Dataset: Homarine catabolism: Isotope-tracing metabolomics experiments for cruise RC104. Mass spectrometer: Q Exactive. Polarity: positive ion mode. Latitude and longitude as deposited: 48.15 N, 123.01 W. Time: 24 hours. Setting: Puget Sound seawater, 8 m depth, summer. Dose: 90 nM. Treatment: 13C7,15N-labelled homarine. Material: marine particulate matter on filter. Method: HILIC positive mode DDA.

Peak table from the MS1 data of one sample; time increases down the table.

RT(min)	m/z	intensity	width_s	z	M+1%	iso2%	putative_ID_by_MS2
7.89	62.982	1.3e5	88	-	-	-
7.91	118.086	1.2e8	19	1	6	-
7.92	119.083	4.4e5	19	-	-	-
7.92	86.061	7.6e4	236	-	-	-
7.94	141.066	3.1e5	17	-	-	-
7.94	117.756	2.0e5	8	-	-	-
7.94	118.110	1.2e5	9	-	-	-
7.94	117.967	9.3e4	9	-	-	-
7.94	118.205	6.4e4	15	-	-	-
7.96	118.419	1.1e5	15	-	-	-
7.96	124.100	7.9e4	16	-	-	-
7.96	180.044	7.5e4	149	-	-	-
7.96	118.154	6.1e4	10	-	-	-
7.96	140.068	5.8e4	16	-	-	-
7.98	118.110	1.2e5	19	-	-	-
7.98	86.097	5.4e4	23	-	-	-
8.00	60.065	7.1e4	20	-	-	-
8.05	62.061	2.2e5	102	-	-	-
8.05	242.150	5.6e4	23	-	-	-
8.07	170.970	1.8e5	21	-	-	-
8.07	152.057	7.8e4	20	-	-	-
8.11	198.076	1.2e6	17	1	10	-
8.22	84.064	2.0e5	161	-	-	-
8.25	137.046	1.0e5	20	-	-	-
8.25	218.139	6.6e4	20	1	17	-
8.27	146.075	2.1e6	6	-	-	-
8.27	145.072	6.0e5	6	-	-	-
8.27	160.097	3.4e5	19	1	7	-
8.27	145.078	3.2e5	6	-	-	-
8.43	138.055	1.0e7	17	1	8	-
8.46	94.066	7.3e4	33	-	-	-
8.48	347.145	4.4e5	20	1	14	2	C14H23N2O8+
8.48	89.108	1.1e5	158	-	-	-
8.50	176.128	8.1e4	18	1	9	-
8.55	301.139	1.0e5	20	1	13	-	C13H21N2O6+
8.60	244.093	6.6e4	20	1	18	-
8.65	128.071	5.4e4	7	-	-	-
8.67	143.081	5.2e6	18	1	6	-
8.67	97.076	3.3e5	22	1	5	-
8.67	158.154	2.5e5	33	1	10	-
8.67	112.051	1.3e5	21	-	-	-
8.69	128.954	6.0e5	108	-	-	-
8.69	123.041	8.6e4	84	-	-	-
8.69	175.108	7.6e4	26	-	-	-	C7H15N2O3+
8.72	144.927	1.5e5	110	-	-	-
8.72	100.076	1.1e5	532	-	-	-
8.72	180.124	7.1e4	24	-	-	-
8.74	178.107	3.0e6	20	1	8	1	C7H16NO4+
8.74	128.071	7.3e4	15	-	-	-
8.74	137.984	5.7e4	71	-	-	-
8.76	181.121	1.4e5	23	-	-	-
8.78	163.098	6.1e4	18	-	-	-
8.81	162.112	1.6e6	20	1	7	1	C7H16NO3+
8.81	190.013	1.2e5	13	1	8	8
8.85	174.039	5.3e5	13	1	6	-
8.85	153.054	1.5e5	17	1	20	11
8.87	152.057	6.8e6	17	1	6	-	C5H6N5O+
8.87	148.097	1.2e6	24	1	7	-	C6H14NO3+
8.87	197.115	5.4e5	17	1	9	-
8.87	135.030	5.6e4	17	-	-	-
8.89	104.071	1.4e6	205	1	5	-
8.89	146.118	6.1e5	17	1	7	-
8.89	139.050	6.0e4	69	-	-	-
8.92	236.149	9.6e5	18	1	11	1
8.92	168.069	2.4e5	16	1	6	6	C5H14NO3S+
8.94	126.895	1.3e5	58	-	-	-
8.96	87.092	6.8e5	235	-	-	-
8.96	124.897	1.3e5	59	-	-	-
8.98	121.032	5.5e6	16	1	4	4	C4H9O2S+
8.98	149.971	6.9e4	58	-	-	-
9.00	180.102	2.5e5	17	1	12	-
9.00	165.058	2.4e5	16	1	6	5
9.00	147.973	5.9e4	62	-	-	-
9.02	189.123	2.8e5	17	1	9	-	C8H17N2O3+
9.02	190.107	2.1e5	194	-	-	-	C8H16NO4+
9.02	130.050	5.3e4	19	-	-	-
9.05	160.097	4.5e5	19	1	8	-	C7H14NO3+
9.05	129.102	1.4e5	17	1	6	-	C6H13N2O+
9.05	166.086	5.6e4	19	-	-	-
9.12	173.047	1.6e5	50	-	-	-
9.16	130.086	6.6e4	64	-	-	-	C6H12NO2+
9.20	171.049	1.6e5	50	-	-	-
9.20	423.015	6.0e4	34	-	-	-
9.25	198.124	7.8e4	18	1	11	-
9.28	425.013	5.5e4	44	-	-	-
9.37	155.081	4.8e6	15	1	8	-
9.37	146.081	1.5e5	18	-	-	-
9.46	197.040	5.5e4	48	-	-	-
9.48	146.118	5.2e5	17	1	6	-	C7H16NO2+
9.48	158.118	2.0e5	21	1	9	-
9.48	199.038	5.4e4	48	-	-	-
9.53	70.066	5.5e5	27	-	-	-
9.55	116.071	6.6e6	17	1	0	-
9.55	122.085	1.8e5	17	-	-	-
9.58	117.074	3.6e5	17	1	3	2
9.62	198.974	6.1e4	36	-	-	-
9.67	106.087	1.5e5	25	-	-	-
9.67	198.089	1.3e5	16	1	7	-
9.72	152.071	1.6e5	17	1	10	-
9.74	144.102	1.8e6	18	1	7	-
9.76	118.086	3.5e5	6	-	-	-
9.76	146.075	1.5e5	6	-	-	-
9.76	138.055	9.8e4	6	-	-	-
9.81	182.094	8.7e4	18	1	9	-
9.83	142.086	2.7e5	16	1	8	-
9.83	213.098	1.7e5	227	-	-	-
9.83	257.153	9.7e4	25	1	11	-
9.85	113.108	9.6e5	201	-	-	-	C6H13N2+
9.85	134.081	7.0e5	28	-	-	-
9.85	246.097	1.3e5	16	1	12	-
9.85	170.048	9.8e4	34	-	-	-
9.92	166.086	2.1e5	15	1	9	-
9.92	96.081	9.8e4	182	-	-	-
9.92	277.089	5.9e4	14	-	-	-
9.95	132.102	2.2e7	16	1	7	-
9.95	143.081	8.9e5	16	1	7	1
9.95	133.099	9.3e4	13	1	13	-
9.97	98.985	9.1e4	20	-	-	-
9.99	155.010	1.6e5	40	-	-	-
10.01	160.097	6.7e5	17	1	7	-	C7H14NO3+
10.03	182.081	1.0e5	35	-	-	-
10.03	148.043	9.0e4	15	-	-	-
10.10	194.118	8.1e4	216	-	-	-
10.10	114.111	6.2e4	196	-	-	-
10.12	220.133	7.0e4	5	-	-	-
10.14	137.051	4.1e5	5	-	-	-
10.14	168.109	6.4e4	20	-	-	-
10.16	169.106	1.1e5	25	-	-	-
10.16	135.019	9.4e4	13	-	-	-
10.16	167.106	7.9e4	20	-	-	-
10.18	179.074	1.1e5	20	-	-	-
10.22	135.047	1.2e8	17	1	6	5
10.22	136.047	9.7e5	18	-	-	-
10.22	63.027	2.9e5	16	-	-	-
10.22	120.024	5.9e4	15	-	-	-
10.24	160.133	9.2e4	16	-	-	-
10.24	73.029	6.1e4	14	-	-	-
10.29	162.112	2.5e6	21	1	7	1	C7H16NO3+
10.29	146.117	1.5e6	16	1	8	-	C7H16NO2+
10.29	134.642	1.6e5	16	-	-	-
10.29	135.454	1.4e5	16	-	-	-
10.35	132.102	2.4e6	5	-	-	-
10.35	118.086	2.1e6	5	-	-	-
10.35	138.055	7.4e5	5	-	-	-
10.35	144.102	2.0e5	5	-	-	-
10.35	60.064	1.5e5	44	-	-	-
10.35	193.089	9.5e4	15	-	-	-
10.35	130.063	8.5e4	18	-	-	-
10.35	60.045	7.4e4	45	-	-	-
10.35	556.054	6.3e4	26	-	-	-
10.35	718.022	5.9e4	33	-	-	-
10.35	148.097	5.4e4	29	-	-	-
10.37	129.066	1.0e7	15	1	5	-
10.37	236.149	3.4e6	18	1	10	1	C10H22NO5+
10.37	100.040	1.1e5	15	-	-	-
10.41	135.454	7.1e4	5	-	-	-
10.41	499.057	6.9e4	27	-	-	-
10.43	161.092	4.9e5	22	1	8	-
10.43	874.073	7.0e4	32	1	77	67
10.43	393.050	6.1e4	28	-	-	-
10.45	713.066	2.6e6	36	1	9	79
10.45	711.069	2.1e6	36	1	10	-
10.45	717.061	1.1e6	36	1	7	45
10.45	709.072	1.0e6	36	1	9	-
10.45	707.076	2.5e5	35	1	8	-
10.45	554.057	1.9e5	30	-	-	-
10.45	552.060	1.9e5	31	-	-	-
10.45	553.059	1.9e5	33	-	-	-
10.45	336.053	1.7e5	36	-	-	-
10.45	144.065	1.6e5	25	1	11	-
10.45	551.062	1.6e5	25	-	-	-
10.45	721.055	1.4e5	36	1	8	28
10.45	448.050	9.0e4	24	-	-	-
10.45	550.063	8.2e4	23	-	-	-
10.45	285.047	7.9e4	37	-	-	-
10.45	873.075	6.9e4	37	-	-	-
10.45	872.076	5.9e4	27	-	-	-
10.45	607.060	5.4e4	26	1	57	47
10.48	85.077	6.1e5	69	1	5	-
10.48	340.047	2.7e5	35	-	-	-
10.48	177.043	2.3e5	39	-	-	-
10.48	444.056	9.9e4	28	1	40	-
10.48	98.060	6.3e4	26	-	-	-
10.50	187.108	1.3e6	18	1	9	-
10.50	338.050	3.3e5	36	-	-	-
10.50	179.040	2.4e5	36	-	-	-
10.50	181.038	7.8e4	33	-	-	-
10.52	555.056	1.0e5	29	-	-	-
10.54	446.053	1.2e5	30	-	-	-
10.54	391.053	6.7e4	31	-	-	-
10.59	342.044	1.1e5	35	-	-	-
10.61	272.134	1.5e5	18	1	12	-
10.61	195.076	1.1e5	15	1	12	-	C9H11N2O3+
10.61	203.097	7.5e4	16	-	-	-
10.61	300.165	6.0e4	18	1	12	-
10.63	329.134	8.1e4	21	-	-	-
10.72	166.053	9.9e4	28	-	-	-
10.75	86.084	7.6e4	60	-	-	-
10.77	90.055	1.5e5	18	1	4	-
10.77	98.985	6.0e4	24	-	-	-
